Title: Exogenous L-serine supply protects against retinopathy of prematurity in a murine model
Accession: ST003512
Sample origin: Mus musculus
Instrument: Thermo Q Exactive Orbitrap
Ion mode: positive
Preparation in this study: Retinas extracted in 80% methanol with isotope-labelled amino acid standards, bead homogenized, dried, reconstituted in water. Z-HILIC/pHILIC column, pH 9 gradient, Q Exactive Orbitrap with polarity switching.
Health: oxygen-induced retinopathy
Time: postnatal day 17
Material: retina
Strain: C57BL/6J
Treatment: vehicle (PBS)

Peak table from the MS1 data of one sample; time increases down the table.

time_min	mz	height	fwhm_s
10.91	105.9540	4.4e4	19
10.91	184.0202	3.6e4	9
10.91	157.1330	3.3e4	11
10.93	100.0759	2.4e5	12
10.93	205.0675	9.7e4	12
10.93	317.0637	2.5e4	11
10.95	128.0704	6.4e4	13
10.95	109.0763	4.1e4	35
10.95	154.0429	2.6e4	9
10.97	205.1255	1.9e5	5
10.97	172.0664	1.9e5	11
10.97	137.0454	1.8e5	9
10.97	152.0561	1.2e5	19
10.97	84.0812	1.1e5	14
10.97	149.0261	9.8e4	14
10.97	291.0702	5.8e4	5
10.97	147.0218	4.2e4	18
10.97	182.0805	3.7e4	20
10.97	98.0716	3.2e4	8
10.97	136.0752	3.0e4	4
10.97	284.0978	2.8e4	20
10.97	119.0895	2.5e4	7
10.97	139.0578	2.5e4	9
10.99	542.0665	2.3e5	12
10.99	428.0353	1.5e5	12
10.99	86.0605	1.1e5	16
10.99	524.0557	9.9e4	11
10.99	231.1444	6.3e4	11
10.99	201.9830	5.4e4	7
10.99	308.0899	5.3e4	18
10.99	258.1074	5.1e4	12
10.99	246.1439	4.6e4	8
10.99	686.0958	4.6e4	15
10.99	355.0730	4.4e4	12
10.99	100.0218	3.9e4	29
10.99	247.1278	3.2e4	11
10.99	150.0336	2.6e4	26
11.02	204.0971	1.2e5	12
11.02	346.1232	5.9e4	15
11.02	988.1489	3.0e4	11
11.02	429.2064	3.0e4	12
11.02	724.0809	2.7e4	12
11.02	280.1017	2.6e4	16
11.04	172.0961	2.7e4	26
11.09	384.1489	6.4e4	11
11.09	190.1178	6.0e4	14
11.09	222.0963	4.7e4	12
11.09	213.0974	4.1e4	12
11.09	366.1378	3.0e4	11
11.11	130.0860	2.8e5	16
11.11	347.0239	1.2e5	10
11.11	406.1304	1.1e5	11
11.11	197.9877	7.9e4	23
11.11	112.0758	7.7e4	14
11.11	422.1047	6.0e4	14
11.11	223.0444	5.7e4	30
11.11	132.0764	3.6e4	15
11.11	362.9975	2.8e4	8
11.11	129.1021	2.7e4	15
11.11	88.0510	2.5e4	18
11.11	649.0765	2.5e4	14
11.13	88.0397	1.7e5	10
11.13	244.0936	3.6e4	15
11.13	385.0087	3.3e4	8
11.13	425.0009	3.3e4	7
11.15	176.1275	2.4e5	12
11.15	228.0970	5.5e4	15
11.15	279.0466	4.3e4	14
11.18	263.0727	2.4e5	10
11.18	146.0919	1.6e5	11
11.18	203.0518	1.2e5	7
11.20	103.9555	7.9e4	29
11.20	134.0809	7.6e4	14
11.20	113.0000	7.2e4	14
11.20	202.0702	6.0e4	11
11.20	190.9763	4.6e4	9
11.20	90.0553	3.9e4	14
11.20	215.0126	2.7e4	11
11.22	126.0464	1.9e5	4
11.22	156.0649	3.1e4	8
11.22	233.1056	2.6e4	8
11.24	160.1074	7.4e4	10
11.24	295.0950	3.8e4	10
11.24	267.1362	3.1e4	13
11.27	78.3642	4.0e4	6
11.27	450.0565	3.8e4	8
11.27	118.0792	3.2e4	37
11.29	83.0608	2.0e5	12
11.29	253.0394	1.4e5	18
11.29	224.0939	1.1e5	53
11.29	152.0369	7.1e4	16
11.29	689.5850	5.1e4	21
11.29	634.5921	5.0e4	9
11.29	171.0792	4.8e4	8
11.29	109.0149	4.5e4	21
11.29	100.0396	4.2e4	11
11.29	698.0980	4.0e4	13
11.29	697.0998	3.8e4	6
11.29	689.0882	3.5e4	9
11.29	279.5986	2.5e4	6
